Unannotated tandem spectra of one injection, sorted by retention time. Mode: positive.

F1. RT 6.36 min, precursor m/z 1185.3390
MZ:
605.549, 606.554, 790.557, 791.561
abundance:
7588, 1097, 10000, 1261

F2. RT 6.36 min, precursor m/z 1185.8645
MZ:
605.549, 606.553, 790.558, 791.561
abundance:
7798, 4197, 10000, 5410

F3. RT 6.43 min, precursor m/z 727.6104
MZ:
262.253, 263.256, 529.514, 546.525, 547.527, 565.539, 709.581
abundance:
2114, 1589, 1147, 712, 4148, 519, 10000

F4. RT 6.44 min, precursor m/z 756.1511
MZ:
184.073, 186.079, 262.254, 551.487, 558.527, 572.470, 576.523, 576.547, 696.467, 732.537, 732.564, 735.558, 735.579, 736.588, 738.588, 738.614, 754.526
abundance:
10000, 301, 695, 345, 898, 939, 618, 559, 1165, 531, 730, 532, 632, 832, 3032, 999, 505

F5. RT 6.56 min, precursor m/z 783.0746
MZ:
125.000, 184.073, 185.075
abundance:
315, 10000, 345

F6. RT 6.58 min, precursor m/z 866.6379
MZ:
184.073, 681.580, 808.584
abundance:
1095, 6118, 10000

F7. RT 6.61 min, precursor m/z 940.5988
MZ:
184.073, 646.613, 746.568, 808.664, 826.675, 906.633, 940.597
abundance:
1002, 322, 10000, 1842, 781, 1023, 2559

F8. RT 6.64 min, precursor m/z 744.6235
MZ:
252.269, 264.269, 282.280, 300.291, 534.524, 546.524, 548.540, 564.534, 582.545, 603.524, 726.585
abundance:
660, 2988, 509, 352, 1398, 5781, 906, 6797, 814, 1379, 10000

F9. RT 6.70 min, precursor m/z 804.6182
MZ:
184.074, 605.544, 619.564, 746.565
abundance:
563, 508, 10000, 3826

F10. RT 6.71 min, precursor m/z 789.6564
MZ:
184.073, 604.538, 731.604
abundance:
2698, 668, 10000

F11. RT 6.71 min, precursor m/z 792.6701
MZ:
184.074, 264.269, 605.549, 606.551, 607.556, 612.609, 630.614, 651.529, 734.567
abundance:
8090, 1777, 644, 975, 4575, 975, 426, 1081, 10000

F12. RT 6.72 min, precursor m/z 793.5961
MZ:
184.073, 185.076, 264.269, 265.272, 606.547, 607.556, 608.557, 613.610, 652.536, 734.565, 735.571, 793.591
abundance:
1895, 289, 290, 175, 119, 94, 326, 179, 190, 196, 2612, 10000

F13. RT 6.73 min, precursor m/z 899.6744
MZ:
264.269, 587.596, 604.602, 605.602, 622.611, 623.614, 640.621, 766.655, 767.657, 785.666, 802.670, 865.626, 882.630
abundance:
416, 597, 503, 1833, 1077, 365, 2976, 603, 10000, 3484, 2467, 6831, 1415

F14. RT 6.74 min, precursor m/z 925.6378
MZ:
184.074, 264.269, 613.611, 630.616, 631.621, 649.632, 731.605, 792.670, 793.673, 810.676, 811.683, 873.631, 891.640, 908.659, 925.628
abundance:
1533, 324, 687, 370, 1895, 479, 8857, 524, 10000, 348, 3877, 309, 7012, 535, 1942

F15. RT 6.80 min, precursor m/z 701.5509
MZ:
292.298, 293.302, 306.289, 311.258, 312.261, 313.273, 314.276, 337.273, 338.277, 339.289, 340.294, 362.245, 363.247, 364.263, 365.264, 388.260, 389.264, 390.276, 391.279, 434.266, 435.269, 437.286, 559.505, 560.511, 683.517, 699.287
abundance:
356, 367, 333, 10000, 9470, 3380, 3212, 2472, 2686, 1363, 1595, 661, 512, 1172, 980, 1743, 1722, 5103, 5679, 671, 702, 361, 985, 9744, 1111, 401

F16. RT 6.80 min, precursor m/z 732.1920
MZ:
184.074, 185.076, 713.599, 714.599
abundance:
10000, 888, 466, 363

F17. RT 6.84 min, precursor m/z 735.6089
MZ:
125.000, 184.074, 185.076, 733.217
abundance:
408, 10000, 2956, 613

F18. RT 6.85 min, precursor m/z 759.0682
MZ:
184.073, 185.076, 339.289, 478.330, 723.486, 724.502, 734.573, 734.611, 735.572, 756.541, 757.553
abundance:
10000, 905, 493, 374, 479, 728, 890, 386, 1238, 1709, 1483

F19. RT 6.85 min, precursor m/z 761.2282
MZ:
86.098, 125.000, 184.073, 185.076, 759.146
abundance:
396, 844, 10000, 2249, 713

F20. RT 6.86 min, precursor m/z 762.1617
MZ:
125.000, 184.073, 185.076, 186.078, 759.135
abundance:
628, 10000, 3215, 628, 302

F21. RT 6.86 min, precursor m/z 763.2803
MZ:
125.000, 184.074, 185.076, 186.077, 584.558
abundance:
326, 10000, 3795, 2367, 315

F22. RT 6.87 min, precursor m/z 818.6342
MZ:
184.073, 633.579, 760.582
abundance:
1092, 10000, 7139

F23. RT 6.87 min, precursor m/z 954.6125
MZ:
184.073, 760.582, 954.612
abundance:
1019, 10000, 2241

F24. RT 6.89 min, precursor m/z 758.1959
MZ:
184.073, 185.076, 264.270, 560.540, 578.550, 740.603, 755.601, 756.553
abundance:
10000, 538, 527, 831, 926, 3096, 455, 384

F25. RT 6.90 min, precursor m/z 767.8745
MZ:
184.073, 626.522, 627.533, 760.570, 760.594
abundance:
1587, 1035, 10000, 380, 534

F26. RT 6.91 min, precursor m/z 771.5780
MZ:
184.073, 185.077, 262.253, 263.256, 561.545, 572.542, 573.546, 574.556, 575.562, 577.518, 590.552, 591.553, 599.498, 628.544, 629.541, 630.543, 723.493, 736.608, 753.606, 754.620, 760.585, 761.585, 762.588, 763.586
abundance:
3557, 346, 1031, 764, 466, 594, 2478, 353, 393, 301, 608, 2931, 854, 400, 373, 1695, 1562, 798, 8725, 560, 10000, 972, 541, 363

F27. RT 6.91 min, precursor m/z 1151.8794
MZ:
184.074, 599.504, 723.493, 724.495, 760.582, 761.587, 762.581, 782.565, 783.574, 784.568, 1151.864
abundance:
1262, 384, 754, 481, 9224, 4607, 379, 10000, 5254, 334, 4324

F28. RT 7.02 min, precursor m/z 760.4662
MZ:
86.098, 125.001, 184.074, 184.852, 184.867, 184.964, 185.070, 185.170, 496.339, 504.345, 577.516, 758.146
abundance:
457, 1042, 10000, 570, 309, 703, 783, 594, 799, 365, 378, 2096

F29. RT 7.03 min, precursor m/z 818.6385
MZ:
184.074, 633.580, 677.551, 760.584
abundance:
923, 10000, 878, 6255

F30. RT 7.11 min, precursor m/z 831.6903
MZ:
100.113, 184.075, 253.274, 264.267, 265.279, 266.280, 467.354, 467.370, 570.567, 603.534, 604.524, 631.621, 632.630, 633.620, 633.639, 646.581, 648.563, 649.634, 650.620, 650.638, 651.642, 651.667, 659.608, 669.651, 732.558, 734.588, 744.554, 755.440, 773.588, 786.588, 787.617, 810.569, 810.600, 813.686, 814.715, 831.680
abundance:
185, 1456, 89, 145, 165, 115, 117, 117, 104, 1520, 133, 245, 136, 530, 169, 671, 91, 111, 92, 166, 522, 92, 121, 166, 137, 78, 1714, 79, 450, 304, 122, 165, 385, 1653, 248, 10000

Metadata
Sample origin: Mus musculus
Strain: BTBR
Material: sciatic nerve
Method: QTOF positive mode
Time: 36 weeks of age
Genotype: wild type
Treatment: high-fat diet (54% kcal lard)
Dataset: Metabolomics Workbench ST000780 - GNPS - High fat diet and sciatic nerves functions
